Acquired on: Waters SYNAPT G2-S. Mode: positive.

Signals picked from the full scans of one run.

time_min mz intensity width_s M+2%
7.46 126.091 4.5e3 18 -
7.46 223.144 3.5e3 17 -
7.48 130.086 5.9e3 18 -
7.48 225.123 2.9e3 18 -
7.53 318.191 1.3e4 5 -
7.56 266.159 1.7e4 8 -
7.56 365.105 1.7e4 17 4
7.56 381.078 1.3e4 17 11
7.56 353.134 3.5e3 8 -
7.63 182.081 3.3e4 5 -
7.63 229.118 2.9e4 29 2
7.63 132.065 3.1e3 18 -
7.64 297.144 9.2e4 81 -
7.64 262.128 4.7e3 7 -
7.68 679.387 3.9e3 5 -
7.70 196.097 1.7e4 6 -
7.73 156.102 4.9e3 11 -
7.75 304.175 4.0e4 5 2
7.76 422.144 5.0e3 7 6
7.78 392.133 1.6e4 6 3
7.78 334.185 6.7e3 7 -
7.84 382.076 1.8e4 7 4
7.86 289.150 7.8e3 7 -
7.86 283.042 4.8e3 7 -
7.90 248.113 1.8e4 20 -
7.90 256.082 3.2e3 6 -
7.95 328.139 3.0e3 15 -
7.96 334.186 6.9e3 6 -
7.98 266.123 4.1e3 18 -
7.98 189.087 3.4e3 26 -
8.00 382.076 2.7e4 5 4
8.00 206.045 1.1e4 5 -
8.02 305.076 3.3e3 4 -
8.03 343.161 3.6e3 20 -
8.07 241.129 1.6e4 8 -
8.07 332.170 3.6e3 7 -
8.11 286.140 1.8e4 19 12
8.11 622.844 4.4e3 6 -
8.13 130.050 6.6e3 7 -
8.13 212.053 6.5e3 4 -
8.13 437.239 3.3e3 7 -
8.15 290.160 8.1e4 6 2
8.15 314.123 1.6e4 6 2
8.15 121.065 4.7e3 8 -
8.15 138.091 4.3e3 8 -
8.15 142.050 2.8e3 6 -
8.16 361.365 6.3e3 211 -
8.18 231.098 3.6e3 20 -
8.18 241.049 3.3e3 5 -
8.22 255.134 9.9e4 8 1
8.22 210.112 8.6e3 9 -
8.22 192.102 3.3e3 8 -
8.23 332.331 4.5e4 94 -
8.23 360.362 2.3e4 156 -
8.23 302.054 7.7e3 5 -
8.23 319.161 3.1e3 4 -
8.25 284.043 1.9e4 5 -
8.25 266.033 8.7e3 5 -
8.25 226.108 5.2e3 82 -
8.25 298.122 4.2e3 12 11
8.28 356.134 6.4e3 13 -
8.28 157.061 4.2e3 8 -
8.30 276.144 9.7e4 5 2
8.30 262.128 3.7e4 5 2
8.30 175.071 1.2e4 8 -
8.30 227.113 6.5e3 13 -
8.30 210.087 3.8e3 7 -
8.34 259.140 5.4e3 6 5
8.36 334.186 5.7e3 6 -
8.36 622.845 3.5e3 5 -
8.43 176.067 4.9e3 5 -
8.43 252.073 3.9e3 5 -
8.47 259.129 1.4e4 5 -
8.47 213.124 6.0e3 5 -
8.47 178.071 5.5e3 6 -
8.47 160.060 3.5e3 5 -
8.47 114.055 3.5e3 6 -
8.48 453.125 2.2e4 14 5
8.48 303.156 4.5e3 6 -
8.50 178.951 3.8e3 7 -
8.52 365.174 2.3e4 7 7
8.52 277.093 3.4e3 14 -
8.54 183.065 3.3e3 5 -
8.55 306.155 7.9e3 5 -
8.59 467.250 3.4e4 6 5
8.59 348.070 4.9e3 5 -
8.63 177.040 7.5e3 5 -
8.63 384.115 5.1e3 5 -
8.63 391.027 4.7e3 5 9
8.63 375.054 3.8e3 5 -
8.63 472.191 3.2e3 7 -
8.63 252.073 2.9e3 5 -
8.65 205.082 4.0e3 6 -
8.68 298.053 6.1e3 8 12
8.68 245.114 5.9e3 5 -
8.68 350.182 4.8e3 5 -
8.70 304.300 7.9e3 88 -
8.72 261.145 3.7e4 5 -
8.72 283.129 3.1e3 15 -
8.77 473.177 1.3e4 5 5
8.77 543.132 5.4e3 17 -
8.77 254.103 3.0e3 28 -
8.79 351.159 8.4e3 17 5
8.79 319.150 2.9e3 5 -
8.82 291.155 3.7e3 13 -
8.84 309.166 4.6e3 13 7
8.84 248.113 3.3e3 10 -
8.87 241.031 9.6e3 9 10
8.87 684.201 3.2e3 153 -
8.87 151.984 3.1e3 8 -
8.90 203.151 1.1e5 8 1
8.90 191.066 7.0e3 6 -
8.90 527.158 6.8e3 15 -
8.90 172.108 6.2e3 12 -
8.90 695.235 4.6e3 5 -
8.90 271.104 4.1e3 8 6
8.90 145.061 4.0e3 5 -
8.90 332.157 3.6e3 8 -
8.92 116.071 5.8e3 10 -
8.92 158.129 4.6e3 10 -
8.92 325.113 4.0e3 17 -
8.92 163.060 3.3e3 17 -
9.02 707.996 1.4e4 8 26
9.02 593.002 1.1e4 8 22
9.02 822.990 8.5e3 9 36
9.02 248.022 6.0e3 9 -
9.02 478.009 5.5e3 9 -
9.02 363.015 4.7e3 9 -
9.02 650.499 3.3e3 8 21
9.04 765.493 3.3e3 7 20
9.29 250.094 5.5e3 9 -
9.29 399.144 5.1e3 9 8
9.29 279.686 2.8e3 11 -
9.31 254.102 3.7e3 36 -
9.32 297.145 8.6e4 15 2
9.32 333.141 3.6e4 4 -
9.32 226.107 4.1e3 48 -
9.32 239.139 3.5e3 8 -
9.34 225.124 7.7e4 6 1
9.34 130.086 2.8e4 7 -
9.34 353.112 5.1e3 5 6
9.36 319.161 3.6e3 15 -
9.38 223.075 4.4e3 13 -
9.38 134.027 3.7e3 10 -
9.46 247.140 3.0e3 7 -
9.51 219.134 3.9e3 7 -
9.52 309.165 9.5e3 8 -
9.52 291.155 6.9e3 8 4
9.52 142.050 2.8e3 4 -
9.54 152.057 5.4e3 5 -
9.59 280.964 3.3e3 12 -
9.59 416.859 3.3e3 7 -
9.66 837.296 4.0e3 7 11
9.72 262.140 7.8e3 7 -
9.74 469.105 1.9e4 4 -
9.79 758.220 3.3e3 205 -
9.84 469.105 2.2e4 4 10
9.90 130.086 3.9e3 14 -
9.90 205.118 3.2e3 5 -
9.91 242.161 3.7e3 12 -
9.95 460.961 2.8e3 5 -
9.98 423.007 6.9e4 5 3
9.98 615.033 2.4e4 5 6
9.98 404.996 1.2e4 6 4
9.98 520.983 6.5e3 5 -
9.98 230.982 5.2e3 6 -
9.99 215.016 7.7e3 17 -
10.01 444.983 6.8e3 14 24
10.01 637.003 5.9e3 8 22
10.01 829.029 4.9e3 7 22
10.01 426.003 3.0e3 5 -
10.03 407.029 1.7e5 8 15
10.03 389.019 5.6e4 8 17
10.03 371.008 1.2e4 8 20
10.03 505.006 3.1e3 14 -
10.04 275.025 4.5e4 7 15
10.04 621.025 4.0e4 6 36
10.04 429.000 3.1e4 6 31
10.04 813.052 1.9e4 6 40
10.04 301.040 1.4e4 8 18
10.04 835.023 9.8e3 4 60
10.04 526.975 9.3e3 7 38
10.04 124.024 7.6e3 7 -
10.04 171.014 7.4e3 7 16
10.04 213.024 6.9e3 8 -
10.04 642.995 6.8e3 4 -
10.04 239.040 5.9e3 7 16
10.04 345.030 5.5e3 8 25
10.04 256.030 5.2e3 7 19
10.04 643.996 5.0e3 4 -
10.04 525.011 4.8e3 4 -
10.04 719.001 4.7e3 6 42
10.04 526.012 4.5e3 4 -
10.04 644.993 4.5e3 4 -
10.04 185.029 4.1e3 7 18
10.04 429.499 4.1e3 4 -
10.04 169.034 4.0e3 9 -
10.04 166.035 4.0e3 7 -
10.04 194.030 3.8e3 8 -
10.04 150.040 3.8e3 7 -
10.04 322.001 3.0e3 4 -
10.04 740.973 2.8e3 6 66
10.08 312.980 6.3e3 16 18
10.10 175.119 1.2e4 18 -
10.13 429.011 3.4e3 9 -
10.15 184.073 1.1e4 7 -
10.18 291.130 7.0e3 5 -
10.20 114.066 6.6e3 11 -
10.20 260.171 6.4e3 12 -
10.20 290.145 5.1e3 11 -
10.20 523.160 4.8e3 19 26
10.20 311.102 4.3e3 5 -
10.24 147.113 3.3e3 14 -
10.28 309.165 2.0e5 13 2
10.28 225.123 4.4e4 12 1
10.28 128.071 8.6e3 13 -
10.28 255.134 4.8e3 13 -
10.30 273.144 4.4e4 12 2
10.30 291.155 4.1e4 12 2
10.30 347.121 3.5e3 11 10
10.31 331.147 5.0e3 12 -
10.40 189.160 5.7e4 20 1
10.40 130.086 1.9e4 23 -
10.45 319.161 4.5e3 16 -
10.53 188.176 5.9e3 16 -
10.58 813.332 5.6e3 7 14
10.60 684.254 5.0e4 10 6
10.60 505.175 3.3e4 10 4
10.60 325.112 2.9e4 11 3
10.60 487.164 1.7e4 11 6
10.60 689.209 1.5e4 12 7
10.60 705.183 1.4e4 12 13
10.60 163.060 7.5e3 11 -
10.60 343.123 3.9e3 12 5
10.78 151.625 4.0e4 23 -
10.83 152.127 7.2e3 24 -
10.83 302.243 4.6e3 20 -
10.85 243.170 8.6e3 19 -
10.90 246.181 3.8e3 19 -
11.05 175.144 1.4e4 15 1
11.05 357.248 7.5e3 18 -
11.05 130.086 5.7e3 16 -
11.42 471.217 3.9e3 20 -
11.62 297.144 9.8e4 84 -
11.62 333.334 1.3e4 141 -
11.62 546.128 3.6e3 8 -
11.64 304.299 1.3e4 139 -
11.69 332.330 5.7e4 141 -
11.71 360.362 2.4e4 143 -
11.71 298.147 1.2e4 85 -
11.79 846.305 5.1e3 10 10
11.79 627.198 4.9e3 10 9
11.81 226.107 4.1e3 88 -
12.80 722.159 5.1e3 8 -
13.82 297.144 5.8e4 19 2
13.82 171.149 6.4e3 37 -
13.82 305.303 3.4e3 32 -
13.84 188.175 8.6e3 45 -
13.91 100.076 3.4e3 41 -
13.98 758.220 2.0e4 16 62
14.06 832.239 2.5e4 16 68
14.18 514.533 1.1e4 23 -
14.78 551.630 4.8e3 43 -
14.86 550.627 1.1e4 47 -
16.29 687.200 3.5e3 203 -
16.85 610.183 1.1e4 236 43
18.12 176.876 3.2e3 83 -
18.37 705.131 3.1e3 142 -
18.53 779.150 2.9e3 69 73
19.35 240.987 3.6e3 68 -
19.93 256.964 1.0e4 120 -
20.10 140.002 3.3e3 148 -
23.87 834.238 3.0e3 176 -
24.50 834.239 2.9e3 55 -
